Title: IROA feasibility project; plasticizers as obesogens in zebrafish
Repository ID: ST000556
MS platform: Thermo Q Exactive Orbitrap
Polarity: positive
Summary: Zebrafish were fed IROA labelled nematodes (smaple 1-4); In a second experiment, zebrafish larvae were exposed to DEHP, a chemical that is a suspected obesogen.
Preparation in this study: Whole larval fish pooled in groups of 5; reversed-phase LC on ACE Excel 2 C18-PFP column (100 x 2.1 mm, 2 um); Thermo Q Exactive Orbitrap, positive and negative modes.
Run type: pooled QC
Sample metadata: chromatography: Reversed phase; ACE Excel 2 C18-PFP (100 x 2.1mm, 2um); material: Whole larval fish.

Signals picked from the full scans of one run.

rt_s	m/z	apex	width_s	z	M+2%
64	371.019	3.1e5	3	1	7
64	273.081	2.6e5	2	1	-
64	108.540	2.0e5	3	-	-
64	177.070	1.9e5	2	-	-
64	105.536	1.7e5	3	-	-
65	114.044	1.3e6	2	1	2
65	189.073	6.0e5	1	1	-
65	198.087	3.4e5	2	1	-
65	249.107	2.1e5	2	-	-
65	87.525	1.4e6	4	-	-
65	218.010	2.0e5	3	-	-
65	78.520	1.8e5	4	-	-
65	246.090	1.7e5	2	-	-
65	268.050	1.5e5	2	-	-
65	126.066	2.1e5	2	-	-
65	226.118	1.5e5	2	-	-
65	230.095	6.0e5	2	-	-
65	252.076	4.1e5	2	-	-
65	278.091	3.6e5	2	-	-
66	136.048	4.2e5	9	-	-
66	488.098	1.5e5	1	-	-
66	83.060	1.2e6	2	-	-
66	156.042	4.7e5	7	-	-
66	73.078	2.2e5	2	-	-
66	390.189	5.1e5	2	1	-
66	319.117	2.0e5	3	-	-
66	180.068	1.5e5	2	-	-
66	202.038	5.0e5	4	-	-
66	235.165	4.4e5	2	-	-
66	130.966	2.3e5	4	-	-
66	257.147	2.0e5	2	-	-
66	148.096	2.0e5	3	-	-
66	273.111	2.0e5	3	-	-
67	131.118	4.1e5	2	-	-
67	162.075	1.8e5	2	-	-
67	162.050	4.4e5	3	-	-
67	81.521	5.4e5	4	-	-
67	109.521	2.4e5	2	-	-
67	146.092	1.3e5	2	-	-
67	189.123	2.0e5	2	-	-
67	231.133	1.6e5	2	-	-
67	217.118	3.7e5	2	-	-
67	143.032	2.0e5	2	-	-
67	118.526	1.5e5	2	-	-
68	298.130	4.0e5	2	1	-
68	219.008	2.6e5	2	-	-
68	132.066	1.1e6	2	-	-
68	70.013	5.8e5	4	-	-
68	110.009	1.5e5	3	-	-
68	82.537	1.5e5	3	-	-
68	92.522	1.4e5	3	-	-
68	181.052	1.1e6	2	-	-
68	160.096	5.6e5	2	1	-
68	158.961	4.3e5	4	-	-
68	102.970	1.8e5	3	-	-
68	130.008	1.4e5	3	-	-
68	167.012	2.3e5	4	-	-
68	158.003	1.4e5	3	-	-
69	88.023	1.3e6	2	-	-
69	139.982	4.6e5	4	-	-
69	84.960	4.6e5	4	-	-
69	91.027	4.3e5	4	-	-
69	128.019	2.5e5	3	-	-
69	100.033	2.1e5	3	-	-
69	143.997	6.2e5	3	-	-
69	102.034	3.3e5	3	-	-
69	122.019	1.8e5	4	-	-
69	162.998	1.8e5	4	-	-
69	184.985	1.7e5	3	-	-
69	120.023	1.4e5	2	-	-
69	171.076	1.3e6	2	1	-
69	104.070	8.0e5	2	1	-
69	79.021	4.5e5	2	-	-
69	129.102	3.4e5	2	-	-
69	101.003	1.5e5	1	-	-
69	126.052	4.4e5	2	1	-
70	112.028	2.7e5	1	-	-
70	121.014	3.4e5	5	-	-
70	132.522	2.5e5	3	-	-
70	157.025	1.8e5	4	-	-
70	132.527	1.4e5	4	-	-
70	119.519	1.0e6	5	-	-
70	190.964	5.5e5	5	1	-
70	176.103	5.1e5	2	1	-
70	100.039	3.0e5	3	-	-
70	74.002	2.8e5	5	-	-
70	92.012	2.2e5	5	-	-
70	234.989	1.3e5	4	-	-
70	142.086	8.3e5	2	1	-
70	173.092	7.6e5	2	1	-
70	150.976	2.4e5	4	-	-
70	146.081	2.0e5	3	-	-
70	153.058	1.9e5	2	-	-
70	283.041	1.4e5	2	-	-
71	113.021	8.9e5	4	1	-
71	76.039	8.0e5	2	1	-
71	74.024	2.9e5	2	-	-
71	219.133	2.1e5	2	1	-
71	85.510	1.9e5	6	-	-
71	170.078	3.0e5	2	-	-
71	233.982	1.1e6	3	-	-
71	201.006	9.5e5	5	-	-
71	131.027	4.3e5	5	-	-
71	116.528	3.4e5	5	-	-
71	141.030	2.5e5	5	-	-
71	120.020	2.4e5	5	-	-
71	227.011	1.9e5	5	-	-
71	205.987	1.4e5	4	-	-
71	265.022	9.5e5	5	-	-
71	110.975	5.5e5	6	-	-
71	98.984	4.4e5	14	-	-
71	178.053	2.9e5	3	1	-
71	111.029	2.7e5	5	-	-
71	275.008	2.2e5	4	1	-
71	309.048	1.7e5	5	1	-
71	191.023	1.4e5	4	-	-
72	187.107	4.5e5	3	-	-
72	83.007	1.8e5	5	-	-
72	122.537	1.7e5	4	-	-
72	165.007	4.8e5	5	-	-
72	151.039	1.9e5	1	-	-
72	135.003	1.3e6	5	1	-
72	152.068	6.9e5	3	1	-
72	113.964	4.0e5	7	-	-
72	146.996	7.6e5	5	-	-
72	205.028	7.4e5	5	1	3
72	315.018	6.3e5	4	1	7
72	128.525	5.3e5	4	-	-
72	185.985	4.4e5	5	-	-
72	133.061	2.7e5	2	-	-
72	104.022	2.0e5	6	-	-
72	199.082	2.0e5	9	-	-
72	173.012	1.5e5	5	-	-
72	219.097	5.6e5	2	1	-
72	262.129	2.8e5	2	1	-
73	139.531	1.3e6	4	1	3
73	237.028	9.4e5	5	-	-
73	225.034	2.7e5	5	-	-
73	221.050	1.6e5	5	-	-
73	98.512	7.7e5	5	-	-
73	193.001	7.3e5	6	-	-
73	175.107	4.1e5	2	1	-
73	94.065	3.3e5	5	1	-
73	212.102	2.2e5	2	1	-
73	134.045	1.4e5	22	-	-
73	170.012	1.0e6	6	1	-
73	188.022	8.5e5	6	-	-
73	128.986	8.0e5	6	1	-
73	152.002	7.0e5	6	-	-
73	94.515	5.9e5	6	-	-
73	115.530	3.9e5	6	-	-
73	132.101	2.7e5	2	-	-
73	176.029	1.8e5	6	-	-
73	92.026	1.4e5	6	-	-
73	106.023	8.6e5	6	-	-
73	242.998	1.7e5	5	1	-
74	112.526	3.1e5	6	-	-
74	166.084	3.0e5	4	1	-
74	216.017	2.1e5	7	-	-
74	141.066	1.0e6	2	1	-
74	171.076	5.3e5	4	1	-
74	157.097	1.3e6	3	1	-
75	189.123	1.4e6	3	1	-
75	157.017	4.7e5	2	2	-
75	141.519	2.5e5	2	-	-
75	159.076	1.7e5	2	-	-
75	121.006	2.8e5	2	-	-
75	132.514	2.0e5	2	-	-
75	116.998	1.5e5	2	-	-
75	95.016	8.5e5	2	-	-
76	117.017	6.2e5	2	-	-
76	105.509	4.7e5	2	-	-
76	114.514	1.4e5	2	-	-
76	189.087	7.7e5	3	1	-
76	84.081	3.1e5	3	1	-
76	157.047	2.4e5	2	-	-
76	211.069	2.2e5	3	-	-
76	135.065	1.4e5	2	-	-
76	152.068	4.0e5	2	1	-
77	184.057	7.6e5	2	1	-
77	115.526	2.1e5	3	-	-
77	259.092	2.0e5	3	1	-
77	102.055	8.8e5	3	1	-
77	127.034	4.5e5	3	-	-
77	124.037	1.8e5	2	-	-
78	231.083	2.2e5	6	1	-
78	219.134	2.4e5	3	1	-
78	82.537	1.8e5	21	-	-
78	91.027	4.4e5	31	-	-
78	227.086	1.6e5	2	-	-
79	102.034	5.5e5	13	-	-
79	70.013	5.2e5	33	-	-
79	81.521	4.7e5	30	-	-
79	92.522	1.7e5	30	-	-
80	151.035	1.4e5	57	1	-
80	247.091	6.8e5	3	1	-
80	172.541	3.4e5	3	-	-
80	110.060	3.4e5	4	1	-
80	167.012	2.8e5	58	-	-
80	117.055	2.8e5	3	1	-
80	157.047	2.1e5	4	1	-
80	116.528	1.5e5	3	-	-
81	113.034	1.2e6	3	1	5
81	269.075	5.0e5	4	-	-
81	162.998	2.3e5	76	-	-
82	166.053	2.2e5	5	-	-
83	172.041	9.7e5	3	1	5
83	83.060	1.1e6	4	1	-
83	283.032	1.4e5	3	-	-
84	171.534	9.6e5	3	1	-
84	209.055	3.3e5	3	1	-
84	160.026	1.4e5	3	-	-
84	155.045	1.3e5	3	-	-
85	229.118	7.2e5	4	-	-
85	233.077	1.6e5	4	1	-
85	131.045	3.5e5	3	1	-
86	134.081	5.7e5	3	-	-
87	129.052	5.9e5	3	1	-
87	176.128	2.9e5	4	1	-
89	123.518	3.9e5	3	-	-
89	171.026	2.9e5	3	-	-
89	187.071	4.6e5	3	1	-
89	135.084	2.8e5	4	-	-
90	178.086	2.8e5	4	1	-
91	100.039	2.4e5	4	1	-
91	120.024	1.6e5	32	-	-
91	348.069	1.4e5	3	1	-
93	114.055	1.6e5	5	-	-
93	130.098	3.2e5	3	1	-
94	217.129	2.3e5	3	1	-
94	169.061	5.5e5	3	1	-
94	102.034	4.2e5	17	-	-
94	126.021	2.0e5	3	-	-
94	114.512	1.7e5	3	-	-
95	124.063	4.1e5	4	1	-
95	85.028	3.5e5	4	1	-
95	109.521	1.7e5	4	-	-
95	123.518	5.1e5	4	-	-
95	135.026	3.1e5	4	-	-
95	112.039	2.4e5	3	1	-
95	153.016	3.8e5	4	1	-
95	148.060	2.0e5	4	-	-
95	146.092	1.4e6	3	1	-
95	180.099	1.8e5	5	-	-
95	176.001	1.4e5	3	1	-
97	135.084	1.5e5	3	-	-
97	167.092	1.5e5	3	1	-
97	162.058	1.7e5	3	-	-
98	269.123	2.9e5	4	1	-
99	155.081	1.3e5	3	1	-
100	193.097	1.7e5	3	1	-
100	83.022	2.7e5	27	-	-
100	125.032	1.4e5	3	-	-
101	103.050	1.5e5	4	-	-
101	130.602	1.7e5	3	-	-
101	120.065	1.5e5	4	-	-
101	130.034	1.5e5	3	-	-
101	162.076	7.4e5	4	1	-
102	150.058	6.4e5	4	-	-
102	172.040	2.9e5	4	1	-
102	87.044	5.9e5	3	1	-
102	113.031	1.4e5	2	-	-
102	105.055	1.6e5	3	-	-
103	439.177	1.7e5	2	1	-
103	153.547	6.4e5	3	2	-
103	144.541	2.6e5	2	-	-
103	226.128	5.6e5	3	1	-
103	85.028	1.8e5	4	-	-
104	145.049	3.5e5	4	1	-
104	127.039	1.8e5	3	-	-
104	188.549	1.3e5	2	-	-
104	135.036	2.1e5	3	-	-
104	197.555	1.6e5	2	2	-
104	123.026	5.8e5	3	1	-
104	114.021	2.6e5	3	-	-
104	125.528	2.0e5	3	-	-
104	97.029	1.9e5	4	-	-
104	213.544	1.5e5	2	2	-
104	178.542	7.4e5	2	2	-
104	109.029	6.9e5	3	-	-
104	120.536	5.8e5	3	-	-
104	100.023	5.8e5	3	-	-
104	111.531	5.2e5	3	-	-
104	132.031	3.3e5	3	-	-
104	146.042	1.9e5	3	-	-
104	338.144	1.5e5	2	1	-
104	190.082	4.0e5	4	1	-
104	229.974	3.4e5	2	-	-
104	214.002	3.1e5	3	-	-
104	169.536	2.6e5	2	-	-
104	158.029	1.7e5	2	-	-
104	167.034	1.4e5	2	-	-
105	143.539	8.4e5	3	-	-
105	281.074	6.3e5	3	1	-
105	232.012	3.5e5	3	-	-
105	131.047	2.5e5	3	-	-
105	84.044	1.0e6	3	1	-
105	230.045	2.3e5	3	-	-
105	208.063	2.2e5	3	-	-
105	189.123	7.9e5	3	1	-
105	382.029	1.7e5	3	1	-
106	504.052	2.6e5	3	1	-
106	298.077	1.0e6	3	1	-
106	252.530	1.9e5	3	2	-
107	170.032	1.3e6	4	-	-
107	294.013	2.4e5	5	-	-
107	440.052	1.5e5	2	2	-
107	188.008	1.4e5	3	-	-
107	83.060	1.3e6	6	-	-
107	252.988	7.8e5	4	1	-
107	270.998	6.4e5	5	1	-
107	375.010	5.6e5	3	1	-
107	197.014	4.3e5	3	2	-
107	543.036	3.8e5	3	1	4
107	356.037	2.8e5	3	2	-
107	272.023	2.8e5	3	2	-
107	208.523	2.4e5	3	-	-
107	162.024	2.0e5	5	-	-
107	217.528	2.0e5	3	-	-
107	268.960	1.8e5	4	-	-
107	206.020	1.7e5	3	-	-
107	359.045	1.7e5	3	1	-
107	142.025	4.9e5	4	1	-
107	168.028	3.7e5	4	-	-
107	390.983	2.1e5	3	1	8
107	204.098	1.8e5	3	-	-
107	225.525	1.4e5	4	-	-
108	188.128	3.2e5	4	1	-
110	215.017	6.5e5	3	1	-
110	210.060	7.5e5	4	1	-
110	175.024	2.8e5	4	1	-
110	154.518	2.4e5	4	2	-
110	96.044	2.4e5	8	-	-
110	193.034	1.8e5	4	1	-
110	129.018	9.1e5	3	1	-
110	154.047	4.7e5	3	1	-
110	147.029	4.1e5	3	1	-
110	157.013	1.5e5	4	-	-
110	139.002	1.5e5	3	-	-
111	145.513	6.0e5	3	1	-
111	114.055	4.8e5	4	1	-
111	132.065	5.9e5	8	1	-
112	147.076	2.9e5	4	1	-
113	103.520	1.5e5	22	-	-
113	83.022	2.8e5	9	-	-
114	115.050	1.7e5	4	-	-
115	177.063	7.2e5	3	1	-
115	150.052	1.7e5	3	1	-
115	156.079	1.6e5	4	-	-
116	109.076	1.0e6	3	1	-
116	175.107	8.6e5	3	1	-
117	139.050	7.7e5	3	1	-
118	100.033	2.9e5	16	-	-
118	83.060	8.3e5	6	1	-
118	183.051	4.2e5	4	1	-
118	126.524	3.8e5	4	-	-
118	199.046	1.4e5	4	-	-
118	139.061	1.4e5	3	-	-
118	138.043	8.4e5	3	-	-
118	273.084	6.8e5	3	1	-
118	175.002	6.8e5	5	1	9
118	182.104	6.5e5	5	1	-
118	220.998	2.3e5	4	1	-
118	117.519	1.7e5	3	-	-
119	152.070	4.8e5	4	1	-
119	188.128	4.0e5	4	1	-
121	102.034	3.9e5	24	-	-
122	116.053	7.0e5	4	-	-
122	117.055	3.9e5	4	1	3
122	139.037	2.1e5	3	1	-
122	99.044	1.7e5	4	1	-
124	122.081	1.8e5	3	-	-
124	133.535	1.7e5	3	-	-
124	113.031	1.2e6	4	-	-
124	105.055	1.0e6	3	1	-
124	189.007	8.2e5	4	1	-
124	149.019	6.5e5	3	1	-
124	176.052	6.0e5	2	2	-
124	124.028	5.7e5	3	-	-
124	110.528	4.5e5	3	-	-
124	157.097	3.9e5	4	1	-
124	144.541	2.8e5	3	-	-
124	247.049	2.5e5	3	1	-
124	293.055	1.8e5	3	1	-
124	179.079	1.7e5	4	-	-
124	143.002	1.4e5	3	-	-
124	351.097	1.4e5	2	1	-
124	204.979	7.3e5	4	1	5
124	122.036	6.5e5	4	1	-
124	101.523	2.5e5	3	-	-
124	184.992	1.7e5	4	-	-
124	99.020	1.6e5	3	-	-
124	184.028	1.5e5	4	-	-
124	97.991	1.4e5	5	-	-
124	88.047	2.4e5	3	1	-
125	207.017	2.9e5	5	1	-
125	188.092	1.9e5	4	1	-
129	160.096	9.3e5	3	1	-
129	90.055	6.4e5	5	1	-
130	115.028	2.2e5	7	-	-
